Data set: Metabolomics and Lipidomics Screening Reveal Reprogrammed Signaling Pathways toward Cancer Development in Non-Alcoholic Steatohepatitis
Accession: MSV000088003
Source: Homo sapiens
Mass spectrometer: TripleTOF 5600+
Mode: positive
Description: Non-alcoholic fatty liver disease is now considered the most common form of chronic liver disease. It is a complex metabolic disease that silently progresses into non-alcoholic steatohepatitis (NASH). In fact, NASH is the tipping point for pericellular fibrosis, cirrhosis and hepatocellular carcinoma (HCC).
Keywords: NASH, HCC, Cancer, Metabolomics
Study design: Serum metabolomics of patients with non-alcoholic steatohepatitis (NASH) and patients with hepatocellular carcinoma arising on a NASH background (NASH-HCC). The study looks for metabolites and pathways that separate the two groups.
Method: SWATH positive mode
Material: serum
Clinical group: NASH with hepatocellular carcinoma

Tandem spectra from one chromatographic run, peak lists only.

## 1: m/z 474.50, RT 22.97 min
459.384; 100
441.373; 73
433.365; 52
415.355; 43
460.380; 39
469.388; 34
467.383; 31
417.373; 27
439.361; 26
442.378; 24

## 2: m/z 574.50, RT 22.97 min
557.458; 100
559.466; 61
558.457; 45
561.485; 40
557.357; 32
563.430; 31
559.377; 29
560.468; 19
279.232; 19
555.437; 17

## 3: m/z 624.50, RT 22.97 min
605.418; 100
615.449; 78
607.422; 75
575.461; 55
610.181; 52
613.440; 47
576.478; 43
611.188; 43
557.460; 43
610.472; 39

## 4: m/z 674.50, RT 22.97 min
663.451; 100
664.456; 45
607.393; 30
551.325; 28
495.267; 20
496.266; 15
608.388; 13
665.445; 11
552.340; 9
309.282; 8

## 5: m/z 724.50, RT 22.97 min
701.415; 100
309.280; 65
607.413; 60
664.464; 60
663.432; 52
717.501; 33
702.408; 22
310.283; 22
722.495; 17
713.527; 17

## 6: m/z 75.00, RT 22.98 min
60.045; 100
59.050; 37
69.046; 14
61.041; 13
55.055; 11
56.052; 8
53.038; 8
51.023; 8
70.065; 8
58.065; 7

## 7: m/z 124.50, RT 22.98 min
108.079; 100
109.010; 98
122.094; 95
77.037; 85
65.037; 81
72.080; 69
73.064; 61
93.054; 60
67.047; 50
107.070; 48

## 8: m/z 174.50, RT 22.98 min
158.154; 100
159.158; 16
93.062; 14
149.025; 13
102.090; 13
170.094; 13
135.116; 13
161.129; 10
57.070; 10
91.055; 9

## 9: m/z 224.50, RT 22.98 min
207.175; 100
197.191; 99
189.165; 74
205.158; 53
95.085; 52
81.071; 50
149.023; 45
67.054; 42
133.101; 38
93.071; 34

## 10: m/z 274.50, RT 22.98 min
149.024; 100
95.086; 26
81.070; 24
270.281; 24
263.240; 19
67.054; 19
251.203; 14
245.226; 13
109.101; 11
150.027; 10

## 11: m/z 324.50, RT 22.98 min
281.245; 100
313.267; 71
282.246; 57
95.084; 50
199.167; 47
245.224; 45
279.224; 43
121.102; 38
283.251; 37
135.113; 37

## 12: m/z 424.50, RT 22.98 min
405.368; 100
415.360; 67
403.355; 46
401.334; 40
409.339; 39
413.339; 38
419.350; 31
389.335; 29
406.375; 27
421.338; 27

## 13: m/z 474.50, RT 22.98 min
459.384; 100
441.375; 86
460.392; 51
433.366; 38
431.386; 38
415.360; 36
457.369; 36
439.361; 33
467.382; 32
417.372; 32

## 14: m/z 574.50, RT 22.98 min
557.453; 100
559.466; 50
561.480; 36
563.424; 34
558.460; 34
559.371; 31
561.408; 23
557.358; 23
560.476; 23
279.232; 18

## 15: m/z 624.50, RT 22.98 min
610.185; 100
615.459; 91
605.420; 79
607.416; 76
355.067; 76
611.192; 58
617.463; 54
575.468; 54
616.454; 53
593.486; 47

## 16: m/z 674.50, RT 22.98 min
663.448; 100
664.458; 36
607.393; 34
495.264; 26
551.334; 23
665.456; 21
608.390; 19
496.272; 16
552.337; 12
671.433; 10

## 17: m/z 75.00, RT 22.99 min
60.043; 100
59.048; 21
69.042; 15
53.037; 13
51.021; 9
61.040; 8
73.057; 6
70.063; 6
50.013; 6
70.044; 5

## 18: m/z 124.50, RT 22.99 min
108.077; 100
109.008; 97
122.095; 77
72.079; 71
65.037; 69
73.063; 67
60.044; 53
93.055; 44
51.022; 40
106.063; 38

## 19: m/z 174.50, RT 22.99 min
158.155; 100
149.023; 21
102.092; 13
135.114; 12
159.157; 11
93.061; 10
158.101; 9
170.100; 9
172.106; 8
57.069; 8

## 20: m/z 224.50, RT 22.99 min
197.189; 100
207.174; 91
189.164; 72
205.155; 63
149.024; 61
67.054; 47
81.069; 45
95.085; 45
119.086; 35
133.100; 30

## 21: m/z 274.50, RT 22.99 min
149.023; 100
270.278; 25
81.070; 21
95.086; 17
263.237; 16
67.054; 13
245.224; 13
123.116; 10
121.100; 9
251.199; 9

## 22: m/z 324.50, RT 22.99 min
281.243; 100
315.260; 32
279.231; 31
95.084; 31
282.252; 27
305.224; 27
133.098; 26
317.245; 25
311.274; 23
302.228; 23

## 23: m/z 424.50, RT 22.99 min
405.368; 100
403.359; 91
401.340; 84
415.360; 60
419.342; 58
421.346; 52
413.341; 50
411.317; 47
389.341; 43
383.299; 33

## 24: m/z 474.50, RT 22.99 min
459.382; 100
441.376; 71
467.383; 47
433.364; 40
415.360; 31
469.399; 28
457.372; 25
439.358; 25
465.368; 24
442.377; 24

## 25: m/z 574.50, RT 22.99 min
557.457; 100
559.471; 53
558.454; 40
557.356; 33
561.486; 30
563.427; 23
555.441; 18
559.372; 16
562.488; 14
560.461; 13

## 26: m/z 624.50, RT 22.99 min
610.179; 100
617.462; 86
605.427; 77
615.472; 62
611.181; 60
607.398; 51
603.396; 49
606.408; 48
608.485; 44
575.467; 41

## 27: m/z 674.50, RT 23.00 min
663.456; 100
664.454; 43
665.450; 38
607.402; 37
495.275; 31
551.331; 20
552.318; 20
652.498; 17
608.388; 16
653.452; 15

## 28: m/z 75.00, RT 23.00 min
60.043; 100
59.050; 48
69.043; 19
53.037; 19
61.039; 14
51.022; 14
65.037; 10
72.081; 8
55.051; 8
58.065; 8

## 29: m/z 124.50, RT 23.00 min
109.012; 100
72.081; 81
122.096; 73
65.040; 69
108.079; 68
93.058; 65
77.038; 62
73.067; 55
59.050; 42
107.074; 41

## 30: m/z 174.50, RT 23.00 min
158.155; 100
149.023; 15
102.092; 13
159.158; 9
158.101; 9
170.098; 8
57.070; 7
135.112; 7
172.101; 7
171.101; 7

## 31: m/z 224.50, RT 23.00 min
197.188; 100
207.173; 87
189.162; 64
205.156; 56
81.069; 54
149.022; 53
95.084; 47
67.053; 39
133.099; 35
109.099; 33

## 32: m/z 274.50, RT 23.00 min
149.022; 100
270.279; 25
263.235; 20
81.068; 19
95.084; 19
67.053; 17
251.201; 14
135.114; 14
245.226; 12
121.099; 11

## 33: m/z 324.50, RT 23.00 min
281.244; 100
282.244; 42
263.237; 38
309.276; 33
133.097; 28
189.156; 26
312.359; 26
95.084; 25
309.234; 25
313.220; 25

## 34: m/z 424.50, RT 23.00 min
405.370; 100
403.358; 77
401.334; 69
419.327; 65
415.360; 63
413.344; 61
407.325; 53
421.332; 50
383.295; 44
389.346; 40

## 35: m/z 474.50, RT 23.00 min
459.386; 100
441.374; 97
467.378; 70
415.359; 42
457.371; 41
469.398; 39
442.376; 36
433.366; 34
468.383; 32
431.387; 31

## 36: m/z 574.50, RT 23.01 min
557.455; 100
559.464; 52
558.463; 47
563.421; 31
561.378; 29
557.364; 28
560.473; 27
559.365; 24
561.484; 23
555.439; 23

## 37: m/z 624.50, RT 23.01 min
610.190; 100
605.418; 77
603.418; 63
611.195; 62
615.426; 57
612.199; 50
616.463; 48
576.481; 48
355.068; 47
575.469; 47

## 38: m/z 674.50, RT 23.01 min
663.443; 100
664.449; 46
607.387; 43
551.328; 33
495.266; 26
309.281; 16
652.490; 15
608.400; 14
552.327; 12
665.453; 11

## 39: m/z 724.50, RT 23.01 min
702.441; 100
663.467; 85
701.375; 50
607.382; 35
283.165; 8

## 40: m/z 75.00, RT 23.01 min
60.043; 100
59.049; 21
70.065; 19
69.045; 16
53.038; 11
61.041; 10
55.051; 9
58.065; 7
72.044; 6
51.023; 6

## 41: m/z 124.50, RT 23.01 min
122.095; 100
109.009; 91
72.081; 84
73.064; 83
65.038; 63
108.079; 61
77.038; 58
93.058; 51
60.044; 51
59.048; 50

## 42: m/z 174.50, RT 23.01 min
158.154; 100
102.091; 19
135.109; 14
159.158; 14
149.023; 14
170.095; 10
158.096; 9
57.070; 7
152.142; 6
107.083; 6

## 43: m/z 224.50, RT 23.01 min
197.189; 100
207.172; 91
149.021; 88
189.164; 68
95.083; 61
205.154; 56
81.069; 49
133.099; 45
67.052; 40
119.084; 38

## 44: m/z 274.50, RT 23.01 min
149.024; 100
270.281; 17
81.070; 16
95.086; 13
263.239; 13
150.028; 12
67.053; 12
245.228; 10
121.100; 10
225.185; 9

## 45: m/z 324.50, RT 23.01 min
281.249; 100
313.273; 63
282.254; 60
317.250; 59
155.140; 46
257.192; 43
312.358; 41
285.180; 39
319.280; 38
309.282; 36

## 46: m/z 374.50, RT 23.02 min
149.024; 100
358.255; 81
359.294; 66
351.277; 66
319.280; 62
277.215; 60
365.301; 57
341.290; 53
363.311; 51
367.350; 46

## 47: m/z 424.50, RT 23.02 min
405.369; 100
403.352; 82
419.352; 73
407.324; 63
415.358; 63
383.295; 40
406.371; 38
421.336; 38
171.136; 36
401.346; 34

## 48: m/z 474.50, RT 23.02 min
459.379; 100
441.367; 73
467.374; 64
431.384; 50
433.368; 44
457.367; 32
415.353; 31
460.381; 30
431.093; 29
468.383; 29

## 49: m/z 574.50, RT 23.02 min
557.460; 100
559.471; 57
561.483; 40
558.470; 38
559.384; 29
560.481; 25
555.451; 23
563.436; 22
553.414; 21
561.396; 21

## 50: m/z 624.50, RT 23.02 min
610.183; 100
605.426; 61
607.420; 58
355.080; 58
575.460; 55
576.476; 49
615.441; 43
612.188; 43
613.439; 43
617.481; 37

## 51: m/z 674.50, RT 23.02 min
663.452; 100
664.456; 44
607.392; 24
495.269; 20
551.326; 16
552.327; 10
667.538; 9
608.395; 9
496.271; 8
665.463; 6

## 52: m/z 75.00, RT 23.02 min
60.043; 100
59.048; 55
51.023; 18
61.040; 17
70.065; 16
69.043; 16
53.039; 11
72.042; 10
72.081; 9
56.049; 8

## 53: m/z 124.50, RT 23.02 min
108.080; 100
122.094; 98
109.010; 93
65.038; 80
73.064; 79
93.056; 73
72.080; 57
77.038; 54
59.049; 52
107.074; 46

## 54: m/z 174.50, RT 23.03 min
158.152; 100
102.090; 15
158.096; 14
159.155; 14
149.023; 13
170.093; 11
135.105; 10
57.069; 9
73.063; 8
152.141; 7

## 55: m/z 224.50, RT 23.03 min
207.172; 100
197.189; 86
189.161; 82
205.157; 67
149.022; 58
81.069; 52
95.085; 42
133.100; 37
67.053; 37
123.114; 33

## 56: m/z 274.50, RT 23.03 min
149.023; 100
270.278; 18
263.237; 17
95.086; 16
81.070; 16
67.055; 13
251.199; 12
245.227; 11
109.102; 10
150.027; 8

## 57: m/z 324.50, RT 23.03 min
281.250; 100
293.218; 64
319.279; 57
312.362; 45
270.280; 44
282.255; 43
171.108; 41
313.242; 41
309.260; 41
255.235; 37

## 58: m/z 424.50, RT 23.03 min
405.369; 100
415.356; 73
403.354; 71
419.331; 50
409.324; 44
401.337; 42
414.348; 42
413.346; 41
383.295; 41
421.332; 36

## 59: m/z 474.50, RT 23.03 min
459.383; 100
441.377; 87
467.379; 64
431.371; 55
433.364; 52
415.355; 44
449.389; 39
457.369; 38
461.389; 37
417.368; 34

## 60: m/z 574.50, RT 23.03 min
557.451; 100
559.465; 61
561.481; 45
558.454; 35
557.368; 22
279.230; 21
555.430; 21
561.382; 20
559.378; 19
564.424; 18
